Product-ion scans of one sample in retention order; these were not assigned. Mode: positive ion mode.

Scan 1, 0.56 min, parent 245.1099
98.0579: 9
120.0796: 20
125.0711: 64
126.0736: 5
131.0598: 4
153.1040: 10
154.0781: 19
158.0613: 9
172.1019: 5
181.0986: 100
182.1007: 13
198.0895: 7

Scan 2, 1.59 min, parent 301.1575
98.0675: 4
112.9897: 4
130.0668: 4
138.0793: 9
150.0815: 3
151.0669: 4
157.0774: 4
163.0742: 34
164.0810: 4
165.0901: 100
166.0963: 4
168.0647: 4
169.0722: 5
177.0916: 7
185.0626: 4
195.1094: 5
209.1146: 8
211.0879: 9
213.0668: 5
236.1039: 4
239.0793: 4
241.1402: 4
247.0823: 4
255.1123: 10
256.1140: 4
265.1053: 6
283.1056: 16
284.1070: 6

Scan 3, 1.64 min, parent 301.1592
98.0702: 4
123.0700: 3
130.0759: 3
136.0651: 5
138.0730: 4
146.0669: 3
151.0683: 3
163.0746: 32
164.0667: 3
165.0905: 100
166.0935: 3
169.0691: 4
177.0873: 4
182.0806: 4
185.0736: 3
195.0915: 4
197.0682: 3
209.1094: 7
211.0859: 13
222.0895: 3
235.0809: 4
239.0857: 4
247.0936: 3
255.1187: 9
265.1052: 4
283.1068: 9
284.1116: 4
301.1565: 4

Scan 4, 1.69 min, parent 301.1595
98.0684: 3
134.0215: 2
136.0663: 3
138.0772: 3
139.0913: 3
163.0729: 28
165.0891: 100
166.0923: 5
167.0621: 3
169.0806: 2
177.0933: 5
185.0676: 5
195.0942: 13
196.0915: 2
206.0844: 2
211.0907: 10
212.0874: 3
221.0596: 2
222.0781: 2
237.0935: 3
239.0849: 11
241.1387: 4
247.0909: 2
255.1135: 10
266.0943: 2
283.1071: 20
284.1162: 6
285.1222: 3

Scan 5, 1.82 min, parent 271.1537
98.0681: 10
124.0681: 10
137.0742: 12
138.0785: 9
155.0863: 11
161.0823: 14
163.0777: 12
164.0647: 8
165.0894: 100
166.0846: 16
182.0840: 51
183.0878: 18
195.0937: 64
196.0922: 9
197.0758: 11
206.0907: 12
207.0897: 30
209.1108: 45
211.1405: 25
219.0940: 11
225.1028: 21
237.1008: 32
241.1304: 9
253.0935: 15
254.0997: 8
255.1113: 41
256.1157: 7
271.1536: 12

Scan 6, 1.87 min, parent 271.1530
98.0636: 8
107.0469: 7
114.0917: 11
116.0656: 7
123.0721: 8
138.0917: 7
149.0522: 7
151.0667: 8
155.1517: 8
163.0697: 12
165.0891: 100
168.0478: 8
182.0847: 18
183.1603: 7
195.0922: 34
196.1032: 9
198.1123: 8
206.0870: 7
207.0861: 10
209.1089: 13
210.1037: 21
211.1441: 49
220.1060: 7
225.1039: 20
234.0900: 8
237.1038: 18
255.1102: 25
267.1218: 8

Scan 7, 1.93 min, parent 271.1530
98.0673: 14
99.0829: 6
107.0559: 5
109.0957: 6
123.0702: 6
136.0565: 7
138.0792: 5
139.0765: 8
151.0719: 6
163.0739: 28
165.0899: 100
166.0997: 9
175.0791: 5
179.0223: 6
181.0830: 5
189.0488: 8
192.0791: 5
206.0698: 6
209.0977: 6
211.1415: 26
213.0592: 8
234.0939: 6
235.0835: 8
239.1285: 8
241.1426: 7
252.1221: 6
253.0943: 10
271.1543: 7

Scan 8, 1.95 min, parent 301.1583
109.0543: 3
130.0645: 4
134.0573: 5
138.0782: 3
139.0846: 3
146.0605: 3
152.0721: 5
157.0761: 5
158.0638: 4
163.0743: 39
164.0746: 3
165.0889: 100
166.0892: 5
177.0897: 6
185.0752: 7
195.0993: 10
209.1108: 3
211.0862: 8
219.0880: 3
239.0872: 3
241.1358: 5
247.0827: 3
254.1329: 4
255.1167: 10
256.1169: 4
265.0969: 3
282.1272: 7
283.1110: 19

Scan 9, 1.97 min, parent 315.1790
105.0387: 5
125.0688: 4
130.0628: 4
158.0586: 4
161.0072: 4
163.0735: 100
164.0781: 7
165.0822: 10
177.0875: 28
178.0762: 3
188.0514: 6
207.1026: 4
209.1138: 7
211.1000: 4
225.1245: 5
237.1170: 3
243.1536: 5
246.1495: 6
267.1256: 6
268.1364: 3
271.1230: 5
271.2561: 4
283.0979: 3
289.1457: 4
291.1412: 6
299.1090: 10
303.1376: 5
313.1007: 6

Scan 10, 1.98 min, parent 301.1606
98.0699: 2
107.0405: 2
123.0730: 2
134.0596: 3
136.0650: 3
138.0759: 4
152.0693: 2
163.0737: 42
164.0782: 3
165.0897: 100
166.0920: 5
177.0888: 7
181.1207: 3
185.0719: 3
193.0798: 2
195.0989: 4
209.1220: 2
211.0934: 6
212.1000: 3
235.0931: 2
236.0961: 2
239.0882: 6
241.1380: 4
247.0946: 5
265.1017: 4
283.1095: 12

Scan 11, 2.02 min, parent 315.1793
125.0609: 5
151.0722: 13
160.0439: 4
163.0733: 100
164.0710: 6
165.0861: 5
168.0639: 4
177.0867: 31
178.0757: 5
181.0724: 5
182.0897: 5
185.0702: 4
195.0935: 4
204.0395: 4
208.0926: 5
209.1167: 9
210.1075: 5
211.1377: 5
225.1091: 5
237.1031: 12
250.0994: 5
268.0883: 6
271.1262: 5
282.1147: 4
289.1257: 4
292.1403: 4
299.1086: 4
303.1206: 6

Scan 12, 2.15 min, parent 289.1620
95.0583: 3
120.0441: 7
124.9961: 3
125.0713: 100
126.0732: 9
132.0460: 7
133.0492: 7
138.0728: 4
146.0576: 7
151.0745: 20
153.0677: 12
154.0776: 3
161.0240: 3
163.0733: 8
165.0892: 26
166.0937: 3
172.0728: 2
174.0598: 11
179.0286: 3
185.1173: 3
195.0787: 14
196.0843: 6

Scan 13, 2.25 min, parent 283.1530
98.0599: 7
103.0473: 3
120.0811: 11
125.0701: 10
130.0656: 100
131.0689: 11
132.0831: 3
145.0978: 5
153.0600: 4
154.0768: 5
155.0898: 3
159.0953: 5
168.0811: 4
169.0825: 7
170.0663: 3
172.1160: 3
177.0869: 12
185.0747: 7
193.0698: 3
195.0997: 4
208.0938: 6
210.1207: 4
211.0944: 9
223.0871: 32
245.1382: 11
249.1041: 8
267.1170: 31
268.1119: 4

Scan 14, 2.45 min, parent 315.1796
96.0508: 2
150.0837: 2
159.0906: 7
163.0742: 100
164.0790: 6
165.0884: 5
166.9922: 2
177.0905: 25
178.0922: 3
184.0851: 11
185.0882: 3
209.1175: 7
229.0645: 2
239.1160: 5
258.0962: 4
272.1034: 2
283.0797: 2
312.1499: 3

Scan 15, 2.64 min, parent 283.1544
123.0713: 4
133.1044: 5
136.0661: 8
145.0697: 6
148.0591: 6
163.0716: 8
165.0782: 5
168.0450: 4
171.1080: 5
177.0891: 100
178.0955: 12
182.0835: 8
191.0944: 5
207.0839: 6
209.0871: 4
210.0957: 5
211.0958: 6
220.0854: 7
223.0873: 14
236.0744: 8
247.0795: 5
249.1069: 6
264.0861: 11
265.0911: 7
281.0739: 7

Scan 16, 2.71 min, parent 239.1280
94.0362: 8
95.0889: 6
105.0388: 5
129.0732: 8
163.0735: 100
164.0738: 7
165.0839: 6
177.0873: 27
178.0970: 12
185.0746: 11

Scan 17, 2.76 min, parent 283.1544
96.0549: 10
107.0870: 7
121.0509: 9
123.0771: 6
136.0639: 8
148.0642: 10
150.0740: 6
151.0745: 5
152.0616: 4
163.0725: 6
165.0822: 7
177.0888: 100
178.0915: 5
185.0779: 6
193.0748: 4
194.0829: 8
199.0787: 5
209.1187: 5
247.1019: 4
250.1067: 5
254.1449: 5
267.1263: 6

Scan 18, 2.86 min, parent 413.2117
140.1174: 2
151.0667: 5
177.0924: 5
219.0592: 2
226.0912: 2
239.1003: 3
247.0804: 3
275.1099: 2
277.1718: 2
282.1109: 2
287.1830: 2
305.1371: 2
307.1381: 2
319.1503: 2
323.1529: 3
337.1646: 3
338.1729: 2
340.1694: 3
349.1696: 3
351.1726: 4
369.1872: 7
370.1911: 2
381.1818: 10
382.1879: 3
383.2153: 3
397.1718: 2
411.1924: 3
413.2101: 100

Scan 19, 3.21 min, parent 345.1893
96.0552: 16
123.0655: 6
156.0797: 12
163.0730: 100
164.0765: 10
165.0803: 6
177.0880: 73
178.0821: 12
194.0990: 11
195.0927: 5
207.0904: 9
208.0965: 8
209.1380: 8
239.1305: 10
251.0856: 6
253.1729: 7
275.1079: 8
285.1088: 8
325.1432: 6
328.1198: 5
343.2062: 8

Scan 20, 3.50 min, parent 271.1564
99.0790: 18
103.0777: 5
109.1099: 10
134.0906: 6
144.0468: 19
147.1078: 5
163.0725: 21
165.0954: 7
167.0570: 14
177.0938: 14
185.0878: 16
186.0759: 7
193.1700: 6
195.0465: 9
206.0788: 13
207.1168: 6
223.0861: 100
224.0882: 18
225.0838: 7
251.0824: 24
254.1336: 9
256.7357: 8
269.1078: 8
271.1598: 11

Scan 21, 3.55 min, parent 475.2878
137.0971: 9
151.0734: 13
163.0744: 70
164.0757: 6
165.0871: 7
195.0991: 6
209.1171: 6
239.1265: 10
259.1680: 6
287.1635: 100
288.1651: 16
299.1634: 11
305.1731: 50
306.1760: 9
317.1731: 29
318.1760: 6
319.1884: 11
331.1896: 55
332.1913: 11
335.1852: 14
349.1995: 19
353.1956: 6
361.1995: 21
362.2036: 6
363.2135: 27
364.2164: 6
381.2174: 7
393.2262: 13

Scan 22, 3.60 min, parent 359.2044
91.0578: 5
99.0775: 15
109.0707: 25
127.0702: 12
140.8650: 7
161.0037: 6
163.0781: 24
164.0880: 8
165.0867: 6
177.0874: 100
178.1045: 10
195.0873: 6
199.0447: 7
203.1256: 7
207.0966: 11
223.1456: 5
243.0932: 8
246.1463: 6
253.1392: 36
254.1590: 11
271.1609: 26
287.1545: 15
299.1486: 7
304.1825: 10
305.1821: 7
339.1791: 8
357.1778: 9
357.2629: 8

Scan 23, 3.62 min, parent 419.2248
93.0739: 6
136.0597: 12
151.0760: 7
153.0869: 9
161.0170: 7
163.0733: 35
164.0696: 11
165.0902: 18
166.1003: 10
177.0911: 100
178.0882: 6
179.1049: 7
193.1038: 6
195.1043: 17
207.0999: 43
209.1095: 15
213.0712: 6
232.0811: 6
253.1453: 24
283.1556: 17
303.1533: 6
329.1908: 13
348.2023: 13
357.1650: 7
371.2394: 7
401.2339: 6
416.2581: 27
417.2519: 50

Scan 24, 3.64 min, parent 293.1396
95.0514: 4
96.0614: 6
120.0892: 6
121.0970: 7
125.0891: 5
129.0674: 4
135.0562: 6
138.0765: 5
143.0067: 4
147.0807: 4
159.1168: 5
161.1314: 4
163.0759: 100
164.0779: 10
165.0884: 21
177.0893: 83
178.0875: 17
179.0217: 6
186.0835: 4
193.0977: 4
195.0991: 18
207.0986: 16
209.1152: 15
239.1270: 12
240.1224: 4
241.1234: 5
253.1336: 5
293.1382: 27

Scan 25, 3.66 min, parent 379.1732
133.0958: 2
143.0099: 2
147.0571: 1
163.0751: 2
165.0819: 2
177.0926: 10
178.0870: 1
185.0594: 3
207.1007: 3
208.0797: 2
218.0708: 2
223.1269: 2
253.1581: 3
261.1366: 2
270.1036: 1
270.2409: 6
271.1413: 2
272.2588: 2
283.1446: 2
291.1657: 2
293.1547: 3
313.2127: 2
319.1534: 2
342.2280: 1
351.1595: 1
359.2187: 4
377.2202: 3
379.1721: 100

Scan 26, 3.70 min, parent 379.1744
99.0806: 2
105.0657: 3
117.0725: 1
131.0821: 2
163.0775: 3
164.0701: 2
165.0863: 2
177.0884: 12
178.0956: 2
179.0667: 2
207.1054: 4
215.1711: 2
230.1156: 1
245.0912: 2
254.1422: 1
270.2470: 4
271.2487: 2
283.1475: 3
292.1283: 2
293.1343: 4
294.1484: 1
311.1485: 2
322.2063: 1
369.1641: 1
377.2268: 3
379.1731: 100

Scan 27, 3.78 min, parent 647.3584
163.0736: 19
165.0897: 2
177.0893: 48
178.0907: 5
195.0963: 3
207.1006: 28
208.0987: 4
209.1166: 2
225.1099: 4
239.1257: 10
253.1424: 8
269.1369: 2
283.1526: 22
284.1544: 3
377.1616: 3
379.1739: 100
380.1768: 13

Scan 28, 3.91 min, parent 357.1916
97.0491: 7
99.0809: 38
100.0831: 8
109.0636: 81
121.1040: 10
127.0775: 49
143.0036: 9
151.0692: 15
163.0753: 32
165.0862: 14
177.0874: 79
178.0850: 11
179.0249: 9
185.1106: 26
207.1018: 14
209.1185: 13
239.1375: 11
240.2327: 7
246.0937: 8
253.1468: 100
254.1475: 20
271.1541: 60
272.1591: 17
283.1548: 8
287.1641: 8
313.1964: 9
314.1232: 8
339.1802: 8

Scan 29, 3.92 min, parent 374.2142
87.0416: 6
99.0834: 11
109.0874: 5
111.0484: 4
127.0782: 11
137.0614: 8
163.0741: 9
165.0846: 5
177.0854: 9
183.1020: 4
185.0727: 9
185.1191: 8
207.0970: 8
223.0783: 4
239.1241: 5
253.1452: 92
254.1518: 14
255.1106: 4
270.2464: 100
271.1550: 76
272.1595: 10
329.1951: 11
330.1165: 6
331.1954: 6
339.1886: 11
340.1884: 7
371.2401: 73
372.2433: 24

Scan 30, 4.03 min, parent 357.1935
97.0615: 16
99.0801: 46
109.0931: 12
111.0848: 8
117.0616: 9
123.0642: 12
124.9929: 8
137.0822: 8
161.0179: 8
163.0716: 36
177.0909: 45
178.0946: 17
179.0205: 8
185.1128: 11
195.1177: 7
207.1052: 8
208.0978: 8
215.1768: 9
253.1448: 97
254.1417: 15
257.1411: 7
261.0839: 10
271.1577: 100
272.1632: 12
285.1447: 9
292.2249: 7
339.1935: 21
355.2777: 15

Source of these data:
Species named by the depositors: Actinomyces
Mass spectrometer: micrOTOF-Q II
Study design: Marine actinomycete strains were grown alone and in co-culture, with lomovitacin-C and lymphostin standards and media controls, to study antibiotic production by microbial interactions. Runs were acquired on a micrOTOF-Q II.
This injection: treatment: monoculture
Project: Marine Actinos including LomC and Lym standards
MassIVE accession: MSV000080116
